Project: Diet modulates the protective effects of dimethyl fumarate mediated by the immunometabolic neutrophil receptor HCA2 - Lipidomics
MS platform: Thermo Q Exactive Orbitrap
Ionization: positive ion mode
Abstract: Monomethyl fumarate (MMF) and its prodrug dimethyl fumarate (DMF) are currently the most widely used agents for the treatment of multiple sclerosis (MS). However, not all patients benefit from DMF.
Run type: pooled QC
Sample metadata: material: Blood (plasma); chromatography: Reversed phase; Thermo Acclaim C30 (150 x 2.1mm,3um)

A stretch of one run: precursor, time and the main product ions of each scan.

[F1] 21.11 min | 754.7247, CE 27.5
++++, > 50 %: [91.950]
+++, 20–50 %: [57.070 / 99.935 / 210.175 / 297.067 / 328.257 / 417.299 / 700.967]

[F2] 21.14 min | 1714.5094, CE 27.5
++++, > 50 %: [855.743 / 881.760 / 882.762]
+++, 20–50 %: [577.521 / 599.502 / 856.748]
++, 5–20 %: [578.525 / 600.504 / 603.535 / 625.519 / 907.777 / 908.779]
+, ≤ 5 %: [265.254 / 551.505 / 573.487 / 574.491 / 604.538 / 626.522]

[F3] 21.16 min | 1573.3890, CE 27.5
++++, > 50 %: [577.519 / 603.538]
+++, 20–50 %: [578.527 / 604.542]
++, 5–20 %: [235.006 / 265.251 / 322.664 / 334.877 / 340.314 / 352.789 / 1487.240]

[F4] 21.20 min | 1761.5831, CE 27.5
++++, > 50 %: [577.522 / 603.537]
+++, 20–50 %: [349.477 / 465.786 / 524.816 / 605.555 / 782.083 / 1101.880 / 1139.315 / 1338.255]
++, 5–20 %: [233.386 / 297.971 / 402.755]

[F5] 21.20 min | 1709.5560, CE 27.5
++++, > 50 %: [577.516]
+++, 20–50 %: [284.507 / 313.200 / 343.451 / 387.393 / 457.754 / 578.528]
++, 5–20 %: [149.794 / 174.997 / 233.634 / 251.490]

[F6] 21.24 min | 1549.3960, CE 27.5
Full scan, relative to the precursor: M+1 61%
++++, > 50 %: [577.522 / 603.535]
++, 5–20 %: [121.102 / 178.708 / 193.901 / 265.254 / 471.635 / 579.539]
+, ≤ 5 %: [109.101]

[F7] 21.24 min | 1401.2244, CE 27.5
++++, > 50 %: [383.368]
+++, 20–50 %: [161.133 / 336.889 / 489.230 / 527.474 / 698.031 / 787.586]

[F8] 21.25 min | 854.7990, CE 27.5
++++, > 50 %: [91.953 / 580.521]
+++, 20–50 %: [95.086 / 109.102 / 110.958 / 251.211 / 274.296 / 359.763 / 424.929 / 581.535]

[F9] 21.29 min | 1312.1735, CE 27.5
++++, > 50 %: [91.949 / 91.955]
+++, 20–50 %: [223.245 / 337.267 / 369.354 / 370.356 / 445.707 / 715.020 / 772.555 / 1308.891]

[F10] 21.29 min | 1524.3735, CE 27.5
++++, > 50 %: [551.501 / 577.518 / 578.517]
+++, 20–50 %: [123.117 / 147.626 / 252.526 / 264.703 / 362.837 / 582.453 / 582.546 / 830.285 / 1206.376 / 1268.643 / 1488.341]

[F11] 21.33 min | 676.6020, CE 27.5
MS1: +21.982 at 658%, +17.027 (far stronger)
++++, > 50 %: [91.951]
+++, 20–50 %: [506.691 / 676.604]
++, 5–20 %: [144.822]

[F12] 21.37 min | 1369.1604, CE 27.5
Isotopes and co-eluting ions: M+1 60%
++++, > 50 %: [327.230 / 695.576 / 696.579]
++, 5–20 %: [328.234]
+, ≤ 5 %: [95.086 / 147.117 / 161.133 / 245.047 / 327.270 / 369.353 / 370.359 / 1201.361 / 1296.108]

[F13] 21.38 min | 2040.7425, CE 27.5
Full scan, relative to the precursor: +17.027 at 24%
++++, > 50 %: [695.576]
+++, 20–50 %: [327.230]
++, 5–20 %: [369.353 / 696.578]
+, ≤ 5 %: [327.270 / 328.235 / 370.355 / 1563.365]

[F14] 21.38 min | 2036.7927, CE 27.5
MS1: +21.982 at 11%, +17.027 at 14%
++++, > 50 %: [369.353]
+++, 20–50 %: [370.356]
++, 5–20 %: [147.117 / 161.132 / 175.148 / 243.211 / 259.242]
+, ≤ 5 %: [147.126 / 149.132 / 152.473 / 162.682 / 166.775 / 167.336 / 170.120 / 193.195 / 215.180 / 219.211 / 233.228 / 247.243 / 1216.537]

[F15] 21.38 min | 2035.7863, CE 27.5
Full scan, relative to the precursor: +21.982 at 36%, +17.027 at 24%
++++, > 50 %: [369.353]
++, 5–20 %: [144.514 / 161.133 / 175.149 / 287.272 / 298.552 / 555.689 / 1081.784 / 1326.372 / 1500.016]

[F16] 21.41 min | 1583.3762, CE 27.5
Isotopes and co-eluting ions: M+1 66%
++++, > 50 %: [909.792 / 910.795]
+++, 20–50 %: [883.772 / 884.781]
++, 5–20 %: [173.340 / 326.962 / 599.498 / 627.538 / 675.727 / 1174.081]

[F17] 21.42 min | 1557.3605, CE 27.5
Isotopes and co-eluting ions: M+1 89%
++++, > 50 %: [883.779 / 884.785]
+++, 20–50 %: [627.538]
++, 5–20 %: [107.957 / 316.889 / 326.073 / 634.201 / 1521.104]

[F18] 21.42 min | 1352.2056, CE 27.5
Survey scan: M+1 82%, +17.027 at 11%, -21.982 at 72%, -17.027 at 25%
++++, > 50 %: [369.352]
+++, 20–50 %: [123.927 / 151.151 / 182.945 / 370.358]

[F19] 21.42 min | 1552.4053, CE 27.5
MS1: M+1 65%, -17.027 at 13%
++++, > 50 %: [577.531 / 579.537 / 605.550 / 1210.205]
+++, 20–50 %: [153.297 / 208.520 / 323.409 / 365.969 / 547.788 / 552.620 / 578.525 / 580.549 / 749.160 / 755.856]
++, 5–20 %: [111.876]

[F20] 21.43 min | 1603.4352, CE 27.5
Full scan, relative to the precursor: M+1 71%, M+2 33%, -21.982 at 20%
++++, > 50 %: [184.597 / 255.259 / 260.057 / 302.695 / 385.098 / 445.869 / 553.251 / 605.546 / 627.689 / 1320.277 / 1526.017]
+++, 20–50 %: [130.759 / 137.364]

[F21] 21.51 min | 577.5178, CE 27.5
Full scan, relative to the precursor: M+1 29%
++++, > 50 %: [57.070 / 69.070 / 71.086 / 81.070 / 83.086 / 95.086 / 97.102 / 109.102 / 577.511]
+++, 20–50 %: [67.055 / 85.101 / 91.950 / 111.117 / 121.101 / 123.117 / 135.118 / 265.254]
++, 5–20 %: [55.055 / 93.037 / 93.070 / 107.086 / 239.237]

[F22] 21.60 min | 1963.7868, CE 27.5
++++, > 50 %: [369.353]
++, 5–20 %: [135.117 / 147.117 / 161.133 / 175.149 / 243.211 / 370.356]
+, ≤ 5 %: [149.133 / 189.164 / 203.180 / 215.180 / 219.211 / 229.196 / 233.227 / 247.243 / 257.227 / 259.243 / 273.258 / 287.274]

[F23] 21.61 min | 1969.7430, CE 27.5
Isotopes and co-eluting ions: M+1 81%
++++, > 50 %: [671.576]
+++, 20–50 %: [303.230 / 672.579]
++, 5–20 %: [369.353 / 697.593]
+, ≤ 5 %: [304.233 / 329.246 / 370.357]

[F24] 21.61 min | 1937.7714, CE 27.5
++++, > 50 %: [369.353]
++, 5–20 %: [135.117 / 147.117 / 161.133 / 175.149 / 243.212 / 370.356]
+, ≤ 5 %: [149.133 / 189.164 / 203.180 / 215.180 / 217.195 / 219.211 / 229.195 / 233.228 / 247.243 / 257.227 / 259.243 / 273.259 / 287.273]

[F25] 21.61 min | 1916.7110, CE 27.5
++++, > 50 %: [671.576]
+++, 20–50 %: [303.231 / 672.581]
++, 5–20 %: [369.353]
+, ≤ 5 %: [304.234 / 370.355 / 697.594]

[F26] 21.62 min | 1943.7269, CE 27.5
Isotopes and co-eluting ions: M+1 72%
++++, > 50 %: [671.576]
+++, 20–50 %: [303.230 / 672.578 / 697.592]
++, 5–20 %: [329.246 / 369.354 / 370.357 / 698.595]
+, ≤ 5 %: [371.361 / 373.405 / 567.838 / 600.244 / 1220.405 / 1286.690 / 1482.404]

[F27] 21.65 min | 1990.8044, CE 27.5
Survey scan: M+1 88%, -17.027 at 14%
++++, > 50 %: [369.353]
++, 5–20 %: [147.118 / 161.133 / 233.227 / 243.211 / 370.356]
+, ≤ 5 %: [149.132 / 165.164 / 175.148 / 189.164 / 203.180 / 205.195 / 215.180 / 219.211 / 229.195 / 247.242 / 257.227 / 259.244 / 273.259 / 287.275]

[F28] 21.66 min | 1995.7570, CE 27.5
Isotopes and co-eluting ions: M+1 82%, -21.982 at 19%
++++, > 50 %: [671.576 / 697.592]
+++, 20–50 %: [303.230 / 329.246 / 698.593]
++, 5–20 %: [369.353 / 370.357 / 672.583]
+, ≤ 5 %: [147.117 / 161.133 / 175.149 / 337.191 / 371.360 / 383.369 / 397.587 / 403.519 / 695.578 / 696.579 / 697.714 / 1966.311]

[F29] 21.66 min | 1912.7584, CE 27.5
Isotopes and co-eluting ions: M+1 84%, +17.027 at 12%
++++, > 50 %: [369.353]
++, 5–20 %: [135.117 / 147.116 / 161.132 / 189.163 / 233.227 / 257.228 / 370.357 / 550.263 / 716.729 / 1083.860 / 1601.115]
+, ≤ 5 %: [187.000 / 203.511 / 219.211 / 233.445 / 247.243 / 287.273 / 426.940 / 457.252 / 462.793 / 950.952]

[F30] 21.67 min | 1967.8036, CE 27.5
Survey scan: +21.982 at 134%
++++, > 50 %: [369.353]
+++, 20–50 %: [370.356]
++, 5–20 %: [135.117 / 147.118 / 161.133 / 175.149 / 203.180 / 215.180 / 233.226 / 243.212 / 259.242 / 371.362 / 383.369]
+, ≤ 5 %: [161.144 / 189.163 / 219.212 / 229.195 / 282.870 / 287.275 / 384.372 / 1667.011 / 1765.599]

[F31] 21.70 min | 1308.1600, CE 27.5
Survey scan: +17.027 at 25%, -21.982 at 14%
++++, > 50 %: [671.576]
+++, 20–50 %: [303.230 / 697.590]
++, 5–20 %: [91.950 / 329.245 / 369.354 / 659.573 / 685.591]
+, ≤ 5 %: [95.086 / 111.118 / 124.876 / 135.117 / 219.213 / 291.229 / 339.130 / 394.780 / 522.498 / 549.797 / 594.082 / 643.484 / 650.726 / 847.548]

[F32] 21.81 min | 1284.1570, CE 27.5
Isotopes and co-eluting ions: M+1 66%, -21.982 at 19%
++++, > 50 %: [91.950]
+++, 20–50 %: [369.353 / 643.993 / 673.582 / 1256.663 / 1282.581]
++, 5–20 %: [448.737]

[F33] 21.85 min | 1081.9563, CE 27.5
++++, > 50 %: [184.074]
+++, 20–50 %: [91.950]
++, 5–20 %: [355.304 / 491.839 / 500.015 / 554.092 / 608.010 / 768.129 / 779.671 / 829.190]

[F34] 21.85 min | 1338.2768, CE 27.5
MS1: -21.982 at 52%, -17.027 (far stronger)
++++, > 50 %: [312.290 / 680.635 / 681.640]
++, 5–20 %: [119.004 / 175.148 / 313.293 / 369.354 / 403.315 / 467.377 / 682.641 / 740.557]

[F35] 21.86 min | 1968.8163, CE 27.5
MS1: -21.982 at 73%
++++, > 50 %: [369.353]
++, 5–20 %: [135.117 / 147.117 / 161.133 / 175.149 / 370.359]
+, ≤ 5 %: [149.133 / 165.165 / 203.180 / 215.180 / 233.228 / 243.213 / 257.227 / 259.243 / 273.259 / 287.274 / 521.892 / 613.164 / 727.433 / 948.639 / 978.532 / 1006.735]

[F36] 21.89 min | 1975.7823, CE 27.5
++++, > 50 %: [673.591]
+++, 20–50 %: [305.246 / 369.353 / 674.594]
++, 5–20 %: [370.356]
+, ≤ 5 %: [147.117 / 161.133 / 175.148 / 306.249 / 371.361]

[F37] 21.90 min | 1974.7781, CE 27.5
++++, > 50 %: [369.353 / 370.356 / 673.592]
+++, 20–50 %: [305.246 / 371.359]
++, 5–20 %: [147.117 / 149.133 / 161.133 / 175.149 / 243.212 / 372.364]
+, ≤ 5 %: [162.136 / 189.164 / 203.180 / 215.180 / 229.195 / 233.228 / 244.215 / 257.227 / 259.243 / 370.403 / 674.592]

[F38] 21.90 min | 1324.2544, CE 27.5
++++, > 50 %: [305.246 / 673.591]
++, 5–20 %: [161.133 / 369.352 / 370.356]
+, ≤ 5 %: [95.086 / 109.102 / 135.117 / 147.117 / 149.133 / 175.148 / 371.358 / 372.363]

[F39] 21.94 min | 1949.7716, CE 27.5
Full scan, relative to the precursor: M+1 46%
++++, > 50 %: [673.591]
+++, 20–50 %: [305.246 / 674.595]
++, 5–20 %: [369.352 / 370.356]
+, ≤ 5 %: [147.117 / 161.133 / 306.250 / 371.360 / 647.576]

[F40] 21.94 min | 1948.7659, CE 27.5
++++, > 50 %: [369.352 / 673.591]
+++, 20–50 %: [305.246 / 370.356]
++, 5–20 %: [135.117 / 147.117 / 161.133 / 175.149 / 371.359]
+, ≤ 5 %: [149.132 / 162.136 / 189.164 / 203.180 / 215.179 / 229.195 / 233.226 / 243.212 / 257.227 / 259.242 / 287.274 / 372.364 / 647.579]

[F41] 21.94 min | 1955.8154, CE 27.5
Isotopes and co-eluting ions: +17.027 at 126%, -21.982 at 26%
++++, > 50 %: [673.591 / 680.635]
+++, 20–50 %: [305.246 / 312.290 / 369.352 / 674.596 / 681.641]
++, 5–20 %: [147.117 / 370.357 / 371.360 / 647.576]
+, ≤ 5 %: [135.116 / 161.132 / 279.229 / 306.250 / 313.294 / 372.359 / 475.074 / 674.702 / 679.631 / 1119.213 / 1376.494]

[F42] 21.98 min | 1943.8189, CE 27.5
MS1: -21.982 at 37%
++++, > 50 %: [369.353]
++, 5–20 %: [135.117 / 147.117 / 161.133 / 175.149 / 243.211 / 370.356]
+, ≤ 5 %: [149.133 / 189.164 / 203.180 / 215.180 / 217.195 / 219.212 / 229.196 / 233.227 / 247.243 / 257.227 / 259.243 / 273.259 / 287.274]

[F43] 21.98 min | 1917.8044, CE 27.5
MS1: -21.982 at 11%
++++, > 50 %: [369.353]
++, 5–20 %: [135.117 / 147.117 / 161.133 / 175.149 / 243.211 / 370.356]
+, ≤ 5 %: [133.102 / 149.133 / 179.180 / 189.164 / 203.180 / 215.180 / 217.196 / 219.211 / 229.196 / 233.227 / 247.243 / 257.228 / 259.243 / 273.258 / 287.274]

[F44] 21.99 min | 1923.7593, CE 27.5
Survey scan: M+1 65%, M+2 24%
++++, > 50 %: [673.592]
+++, 20–50 %: [305.246 / 647.576 / 674.595]
++, 5–20 %: [279.230 / 369.353 / 370.356 / 648.579]
+, ≤ 5 %: [147.117 / 161.133 / 306.249 / 371.358 / 688.601]

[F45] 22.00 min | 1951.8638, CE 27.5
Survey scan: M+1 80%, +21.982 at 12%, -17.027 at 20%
++++, > 50 %: [369.353]
+++, 20–50 %: [305.246 / 673.592 / 674.595]
++, 5–20 %: [135.117 / 147.117 / 149.133 / 161.133 / 175.149 / 243.211 / 306.249 / 370.356 / 675.599]
+, ≤ 5 %: [189.164 / 203.180 / 215.180 / 233.227 / 247.243 / 257.227 / 259.243 / 287.274 / 676.607]

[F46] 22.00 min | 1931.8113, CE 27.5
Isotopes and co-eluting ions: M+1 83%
++++, > 50 %: [369.353 / 680.636]
+++, 20–50 %: [312.289 / 383.368 / 681.640]
++, 5–20 %: [135.117 / 147.117 / 149.133 / 161.133 / 175.148 / 215.180 / 233.228 / 243.212 / 279.230 / 301.289 / 313.294 / 647.579 / 648.582]
+, ≤ 5 %: [189.164 / 229.195 / 257.227 / 287.274]

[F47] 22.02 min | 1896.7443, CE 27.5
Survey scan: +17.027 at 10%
++++, > 50 %: [647.576]
+++, 20–50 %: [279.230 / 648.578]
++, 5–20 %: [369.352 / 370.357 / 688.606]
+, ≤ 5 %: [147.117 / 161.133 / 280.234 / 371.361 / 689.609]

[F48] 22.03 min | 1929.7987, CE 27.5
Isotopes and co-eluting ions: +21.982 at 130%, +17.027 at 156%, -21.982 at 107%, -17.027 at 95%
++++, > 50 %: [680.635]
+++, 20–50 %: [312.290 / 369.354 / 647.582]
++, 5–20 %: [148.119 / 187.573 / 194.739 / 248.540 / 279.229 / 349.336 / 351.791 / 370.358 / 572.257 / 676.610 / 679.618 / 751.154 / 916.948 / 1317.476 / 1581.066]

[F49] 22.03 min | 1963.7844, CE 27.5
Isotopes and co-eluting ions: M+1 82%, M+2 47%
++++, > 50 %: [673.592 / 687.607]
+++, 20–50 %: [305.246 / 674.598]
++, 5–20 %: [203.943 / 213.287 / 216.278 / 312.289 / 369.353 / 383.371 / 395.737 / 680.634 / 681.645 / 688.615 / 1363.474]

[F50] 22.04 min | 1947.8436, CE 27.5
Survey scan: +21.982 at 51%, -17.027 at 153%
++++, > 50 %: [369.353]
+++, 20–50 %: [370.356]
++, 5–20 %: [135.117 / 147.117 / 149.132 / 161.133 / 175.148 / 189.164 / 203.180 / 215.179 / 233.226 / 243.211 / 259.242 / 303.231 / 369.398 / 371.362 / 383.368 / 397.383 / 671.580 / 673.596 / 1866.340]
+, ≤ 5 %: [681.640]

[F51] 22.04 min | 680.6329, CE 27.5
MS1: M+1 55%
++++, > 50 %: [91.950]
+++, 20–50 %: [312.289 / 680.634]
++, 5–20 %: [52.985 / 91.956 / 151.121 / 193.229 / 439.718]

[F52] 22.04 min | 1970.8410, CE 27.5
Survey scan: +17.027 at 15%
++++, > 50 %: [369.353]
+++, 20–50 %: [370.357]
++, 5–20 %: [139.072 / 146.308 / 147.116 / 161.133 / 167.773 / 175.148 / 203.181 / 209.526 / 305.247 / 397.384 / 515.827 / 664.335 / 687.608]

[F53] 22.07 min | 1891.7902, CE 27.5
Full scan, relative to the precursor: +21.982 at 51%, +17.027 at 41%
++++, > 50 %: [369.353]
++, 5–20 %: [135.117 / 147.117 / 161.132 / 175.148 / 233.226 / 287.274 / 370.357]
+, ≤ 5 %: [149.133 / 189.163 / 203.179 / 217.193 / 229.197 / 243.212 / 259.242 / 342.701 / 355.330 / 422.586 / 1214.352]

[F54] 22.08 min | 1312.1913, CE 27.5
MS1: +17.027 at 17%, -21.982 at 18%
++++, > 50 %: [305.245 / 673.592]
+++, 20–50 %: [91.954 / 687.606]
++, 5–20 %: [91.948 / 167.880 / 263.711 / 319.262 / 369.354 / 661.595 / 1098.349]

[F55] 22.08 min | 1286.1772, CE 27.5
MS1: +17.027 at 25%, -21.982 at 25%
++++, > 50 %: [91.952]
+++, 20–50 %: [279.230 / 369.351 / 647.571 / 661.591]
++, 5–20 %: [293.246 / 605.015 / 1043.871]

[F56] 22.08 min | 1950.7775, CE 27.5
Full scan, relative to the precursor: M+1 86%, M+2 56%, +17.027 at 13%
++++, > 50 %: [673.590]
+++, 20–50 %: [305.246 / 369.353 / 674.597 / 675.605]
++, 5–20 %: [135.117 / 147.117 / 149.132 / 161.132 / 211.589 / 270.350 / 279.232 / 279.789 / 370.355 / 647.580 / 671.587 / 674.835]
+, ≤ 5 %: [147.422 / 166.440]

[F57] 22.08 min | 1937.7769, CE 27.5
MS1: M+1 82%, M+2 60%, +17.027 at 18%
++++, > 50 %: [673.591]
+++, 20–50 %: [305.247 / 647.576 / 674.603 / 687.615]
++, 5–20 %: [154.859 / 167.478 / 175.089 / 208.103 / 218.706 / 279.232 / 369.354 / 688.609 / 702.169 / 1438.741 / 1483.476 / 1560.835]

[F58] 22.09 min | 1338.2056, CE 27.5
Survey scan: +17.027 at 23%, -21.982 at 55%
++++, > 50 %: [305.246 / 1261.531]
+++, 20–50 %: [227.160 / 407.413 / 1218.427]

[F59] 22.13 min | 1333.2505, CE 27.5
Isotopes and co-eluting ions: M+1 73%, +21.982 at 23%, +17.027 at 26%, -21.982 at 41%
++++, > 50 %: [369.353]
+++, 20–50 %: [147.118 / 183.168 / 370.356 / 383.368 / 469.706 / 554.040]

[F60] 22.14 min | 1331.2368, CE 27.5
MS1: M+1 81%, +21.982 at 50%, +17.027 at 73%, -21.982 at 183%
++++, > 50 %: [91.953 / 305.247 / 369.351 / 369.905 / 581.613 / 673.588]
+++, 20–50 %: [128.980 / 181.184 / 422.849 / 447.269 / 488.524 / 578.397 / 1169.250]

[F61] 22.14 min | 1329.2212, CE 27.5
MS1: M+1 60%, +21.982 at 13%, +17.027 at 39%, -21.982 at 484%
++++, > 50 %: [91.953]
+++, 20–50 %: [369.352]
++, 5–20 %: [132.069 / 411.128 / 497.293 / 803.164 / 1118.184 / 1203.477]

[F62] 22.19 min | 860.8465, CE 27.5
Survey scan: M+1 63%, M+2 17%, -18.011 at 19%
++++, > 50 %: [69.070 / 83.086 / 91.948 / 91.954 / 97.101]
+++, 20–50 %: [64.050 / 65.056 / 71.086 / 95.086 / 175.120 / 317.750]

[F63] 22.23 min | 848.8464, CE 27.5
++++, > 50 %: [69.070 / 83.086 / 91.952 / 97.101]
+++, 20–50 %: [85.101 / 95.086 / 111.117 / 153.132 / 372.305 / 374.083 / 375.874 / 528.737]
